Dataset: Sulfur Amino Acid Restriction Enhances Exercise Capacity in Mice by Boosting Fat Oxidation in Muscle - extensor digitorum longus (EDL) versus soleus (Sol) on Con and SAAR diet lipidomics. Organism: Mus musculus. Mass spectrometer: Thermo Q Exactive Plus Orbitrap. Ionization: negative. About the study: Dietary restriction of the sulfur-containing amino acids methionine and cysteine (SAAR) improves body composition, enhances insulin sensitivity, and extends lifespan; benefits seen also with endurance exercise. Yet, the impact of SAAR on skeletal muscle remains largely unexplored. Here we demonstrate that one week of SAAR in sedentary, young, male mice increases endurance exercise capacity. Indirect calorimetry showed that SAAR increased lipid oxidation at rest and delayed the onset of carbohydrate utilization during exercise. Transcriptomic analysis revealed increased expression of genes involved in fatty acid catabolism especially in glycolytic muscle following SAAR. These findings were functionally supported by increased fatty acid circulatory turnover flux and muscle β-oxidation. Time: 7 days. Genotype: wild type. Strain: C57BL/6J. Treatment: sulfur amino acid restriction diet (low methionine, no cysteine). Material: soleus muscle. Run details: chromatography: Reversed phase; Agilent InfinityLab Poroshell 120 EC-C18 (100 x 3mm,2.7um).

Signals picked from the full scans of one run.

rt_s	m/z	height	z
760	675.268	1.5e5	-
761	397.332	1.0e6	1
761	717.572	9.7e5	-
761	437.400	3.0e5	1
761	665.573	2.8e5	1
761	463.380	1.4e5	-
763	607.567	4.0e5	1
763	251.165	1.7e5	-
763	842.580	1.7e5	-
763	888.576	1.6e5	1
763	433.311	1.6e5	-
763	639.448	1.6e5	-
763	670.563	1.5e5	-
763	591.536	1.3e5	-
764	504.349	8.6e5	1
764	774.507	6.0e5	1
764	911.522	1.8e5	1
766	829.521	1.0e6	1
766	549.416	7.7e5	1
766	805.477	2.3e5	-
766	612.412	2.1e5	-
766	732.590	2.0e5	-
766	705.571	1.7e5	-
766	908.360	1.5e5	-
766	910.358	1.4e5	-
767	637.578	4.0e5	1
767	924.597	3.7e5	1
767	418.296	2.9e5	1
767	223.028	2.1e5	-
767	439.416	2.0e5	-
767	425.400	1.6e5	-
767	748.173	1.5e5	-
768	644.242	4.1e5	1
768	254.249	3.7e5	-
768	377.086	1.3e5	-
770	353.343	1.0e6	1
770	732.295	4.3e5	1
770	269.249	3.8e5	-
770	908.601	2.5e5	-
770	943.553	2.4e5	-
770	595.495	1.8e5	-
771	991.552	3.1e5	1
771	323.296	2.1e5	-
771	523.473	1.7e5	-
771	435.327	1.6e5	-
771	509.457	1.5e5	-
771	519.348	1.3e5	-
773	967.553	6.4e5	1
773	471.442	3.3e5	1
773	758.477	2.6e5	-
773	800.521	1.7e5	-
773	814.601	1.6e5	-
773	714.506	1.5e5	-
773	375.327	1.4e5	-
773	894.501	1.3e5	-
774	918.547	1.0e6	1
774	839.619	9.6e5	1
774	812.501	6.3e5	1
774	379.358	5.1e5	1
774	870.548	4.2e5	-
774	634.296	2.6e5	-
774	486.359	2.0e5	1
774	835.761	1.6e5	-
774	837.305	1.6e5	-
774	884.695	1.4e5	-
774	947.587	1.4e5	1
774	257.240	1.4e5	-
775	565.520	3.1e5	1
775	794.535	2.8e5	-
775	617.552	2.0e5	-
775	503.063	1.6e5	-
775	857.593	1.4e5	1
775	890.554	1.3e5	1
775	515.374	1.3e5	-
775	606.554	1.3e5	-
778	658.277	2.8e5	-
778	753.451	1.6e5	-
778	924.552	1.4e5	1
780	550.334	5.4e5	1
780	674.300	5.2e5	-
780	652.287	4.3e5	1
780	779.295	3.8e5	1
780	411.348	3.5e5	-
780	687.521	3.2e5	-
780	965.760	2.5e5	-
780	871.551	2.4e5	1
780	764.499	2.1e5	-
780	675.268	1.8e5	-
780	997.764	1.7e5	-
780	938.512	1.5e5	-
781	786.529	9.9e5	1
781	856.511	8.3e5	1
781	874.559	3.0e5	1
781	282.252	2.6e5	-
781	611.412	2.6e5	-
781	474.286	2.1e5	-
782	737.285	2.6e5	-
782	651.594	2.5e5	-
782	328.286	2.5e5	-
782	778.595	2.5e5	-
